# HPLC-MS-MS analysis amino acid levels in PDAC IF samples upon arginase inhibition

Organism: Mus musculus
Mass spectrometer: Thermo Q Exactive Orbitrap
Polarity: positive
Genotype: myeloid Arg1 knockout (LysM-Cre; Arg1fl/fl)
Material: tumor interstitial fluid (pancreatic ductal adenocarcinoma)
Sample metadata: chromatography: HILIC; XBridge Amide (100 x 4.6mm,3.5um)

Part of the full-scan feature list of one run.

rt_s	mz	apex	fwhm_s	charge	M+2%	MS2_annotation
6	74.096	8.2e6	8	1	-
10	74.096	9.4e6	11	1	-
15	83.060	1.0e7	9	-	-
20	79.990	1.2e6	8	-	-
21	81.045	4.6e6	26	-	-
31	81.045	4.2e6	12	-	-
40	83.060	1.0e7	6	-	-
40	81.045	4.5e6	6	-	-
40	79.990	1.4e6	37	-	-
48	81.045	4.6e6	9	-	-
49	83.060	1.1e7	22	-	-
49	79.990	1.5e6	16	-	-
51	95.060	1.4e6	42	-	-	C5H7N2+
51	105.042	1.1e6	73	-	-
52	81.045	4.6e6	17	-	-
65	79.990	1.4e6	17	-	-
65	120.966	1.4e6	53	-	-
76	79.990	1.4e6	6	-	-
81	81.045	4.6e6	17	-	-
81	79.990	1.5e6	17	-	-
81	95.060	1.3e6	37	-	-	C5H7N2+
88	136.940	2.3e6	48	-	-
90	83.060	1.1e7	46	-	-
90	81.045	4.6e6	25	-	-
105	79.990	1.5e6	12	-	-
105	105.042	1.1e6	37	-	-
110	83.060	1.0e7	15	1	-
124	136.940	2.4e6	68	-	-
124	120.966	1.3e6	87	-	-
127	81.045	4.6e6	28	-	-
128	83.060	1.1e7	33	-	-
128	132.102	1.8e6	37	-	-
136	79.990	1.3e6	6	-	-
141	95.060	1.3e6	64	-	-	C5H7N2+
147	105.042	1.1e6	31	-	-
153	79.990	1.2e6	8	-	-
160	83.060	1.0e7	9	-	-
169	79.990	1.2e6	11	-	-
172	79.990	1.1e6	6	-	-
177	136.940	1.8e6	25	-	-
181	79.990	1.1e6	9	-	-
207	458.420	8.5e6	9	1	4	C27H56NO4+
207	64.016	1.4e6	6	-	-
209	83.060	1.2e7	25	-	-
209	228.196	4.2e6	9	1	-	C13H26NO2+
209	244.191	3.1e6	7	1	-
209	430.389	2.3e6	9	1	4
209	226.180	2.2e6	7	1	-
209	338.341	1.9e6	7	1	-
210	399.247	3.6e6	20	1	3
210	79.990	1.3e6	9	-	-
213	434.312	4.1e7	18	1	3	C23H40N5O3+
213	414.215	2.4e7	17	-	-
213	386.209	1.9e6	13	1	4
213	105.042	1.2e6	28	-	-
214	393.285	1.8e8	14	1	3
214	376.259	2.9e7	14	1	2	C21H34N3O3+
214	411.250	8.6e6	14	1	-
214	395.276	4.4e6	14	1	3
214	431.347	1.4e6	15	1	-
214	418.352	1.0e6	11	1	-
217	390.321	4.2e7	11	1	3	C21H44NO5+
217	373.294	1.2e7	11	1	-
217	355.284	9.0e6	11	1	2
217	119.085	6.0e6	11	1	-
217	295.117	1.3e6	11	1	-
217	397.200	1.2e6	12	1	-
218	432.237	2.0e8	11	1	4
218	415.211	1.8e8	11	1	4
218	453.167	6.3e7	14	1	5
218	398.241	1.2e7	19	-	-
218	437.192	1.1e7	15	1	4
218	450.378	8.6e6	10	1	3
218	281.138	6.2e6	11	1	1
218	135.080	3.2e6	12	1	-
218	375.310	2.2e6	11	1	-
218	475.270	1.8e6	17	-	-
218	357.300	1.7e6	11	1	-
218	392.337	1.0e6	11	1	-
220	473.264	3.8e7	17	-	-
220	362.290	1.8e6	11	1	-
221	274.084	2.0e6	11	1	-
221	132.102	2.0e6	17	-	-
223	404.206	3.1e7	10	1	3	C22H30NO6+
223	83.060	1.4e7	10	-	-
223	425.135	1.0e7	10	1	6
223	387.192	9.9e6	10	1	4
223	404.218	9.8e6	10	1	11
223	387.180	9.6e6	11	1	4
223	422.347	1.8e6	10	1	-
223	425.148	1.8e6	11	1	14
223	297.133	1.5e6	13	1	-
224	445.233	1.0e7	11	1	-
224	474.267	9.8e6	17	-	-
224	445.245	4.2e6	13	1	5
224	470.350	2.2e6	10	2	-
224	492.363	1.9e6	10	2	-
224	409.161	1.7e6	11	1	-
224	431.206	1.6e6	13	-	-
224	448.337	1.6e6	11	2	-
224	448.232	1.5e6	13	1	7
224	409.175	1.4e6	11	1	-
225	228.196	8.0e6	13	1	1	C13H26NO2+
227	83.060	1.1e7	8	-	-
228	81.045	4.1e6	8	-	-
228	132.102	1.7e6	10	-	-
228	214.180	1.5e6	8	1	-
230	134.060	2.7e6	10	1	-
231	288.289	1.0e6	7	1	-
234	83.060	1.1e7	8	-	-
240	358.367	3.3e6	11	1	3	C22H48NO2+
246	360.362	5.0e6	9	1	3
246	132.102	1.6e6	12	-	-
249	136.940	1.5e6	15	-	-
250	332.331	5.4e7	7	1	3	C23H42N [M]+
250	79.990	1.7e6	10	-	-
250	187.144	1.4e6	15	1	-
250	105.042	1.2e6	21	-	-
252	304.299	8.2e7	7	1	2	C21H38N+
252	83.060	1.4e7	11	-	-
252	81.045	4.4e6	21	-	-
252	467.248	2.6e6	7	1	3
252	132.102	1.9e6	14	-	-
253	409.195	1.6e7	10	1	3
253	463.125	4.5e6	14	1	12
253	447.151	3.6e6	16	1	6
255	387.213	2.4e8	9	1	3
255	425.169	4.4e7	10	1	6
255	284.331	3.6e6	9	1	2
256	445.267	1.9e7	14	1	3
256	198.052	1.6e6	16	1	-
256	387.234	1.5e6	7	-	-
258	496.339	7.7e7	7	1	2	LPC 16:0, C24H50NO7P [M+H]+
258	400.341	6.9e6	7	1	3
258	426.357	5.1e6	7	1	-
258	483.222	3.4e6	16	1	-
258	424.342	3.3e6	7	1	-
258	156.138	2.9e6	8	-	-
258	372.310	2.3e6	7	1	3
258	494.324	2.1e6	7	1	-
258	428.373	2.1e6	7	1	-
258	482.360	2.0e6	7	1	-
258	256.300	1.9e6	7	1	-
258	398.326	1.8e6	7	1	-
258	438.297	1.7e6	8	1	-
258	370.295	1.6e6	7	1	-
258	448.341	1.3e6	7	1	-
258	230.248	1.3e6	8	1	-
258	480.344	1.1e6	7	1	-
259	467.180	4.7e6	13	1	-
259	484.206	9.8e5	11	-	-
262	64.016	1.8e6	55	-	-
263	83.060	1.1e7	6	-	-
263	79.990	2.0e6	36	-	-
268	215.223	1.2e6	36	1	-
269	239.079	6.3e6	28	1	1
269	156.138	3.0e6	31	1	-	C9H18NO+
269	136.940	3.0e6	15	-	-
269	120.966	1.5e6	40	-	-
272	132.102	2.0e6	15	-	-
273	105.042	1.3e6	16	-	-
276	214.141	2.6e6	31	1	-
276	230.115	1.1e6	29	1	7
279	83.060	1.2e7	10	-	-
281	81.045	3.8e6	6	-	-
281	136.940	2.5e6	16	-	-
282	158.165	1.2e6	57	-	-
285	81.045	3.8e6	6	-	-
285	132.102	2.0e6	12	-	-
290	83.060	1.4e7	23	-	-
290	105.042	1.4e6	15	-	-
290	139.915	1.1e6	32	-	-
291	132.102	2.0e6	10	-	-
291	123.055	1.3e6	7	-	-
291	475.324	1.2e6	23	1	4
295	136.940	1.7e6	7	-	-
295	105.042	1.2e6	7	-	-
297	123.055	3.0e6	6	-	-
300	81.045	4.1e6	7	-	-
304	123.055	5.4e6	7	-	-
304	79.990	1.5e6	15	-	-
306	285.228	3.0e6	34	1	-
312	83.060	1.4e7	15	-	-
313	81.045	4.7e6	18	-	-
313	95.060	1.4e6	173	-	-
313	139.915	1.3e6	16	-	-
317	227.223	3.3e6	47	1	-	C12H27N4+
319	123.055	8.5e6	15	-	-	C6H7N2O+
319	81.045	4.7e6	13	-	-
319	105.042	1.2e6	26	-	-
323	387.213	1.3e8	6	1	3
323	304.299	3.5e7	7	1	3	C21H38N+
323	425.169	2.1e7	7	1	6
323	332.331	1.7e7	7	1	2
323	284.331	3.7e6	6	1	-
323	360.362	1.6e6	6	1	-
325	192.159	5.1e7	10	1	-	Triisopropanolamine, C9H21NO3 [M+H]+
325	400.341	1.8e7	7	1	3	C23H46NO4+
325	426.357	1.1e7	6	1	-
325	445.266	9.6e6	11	1	3
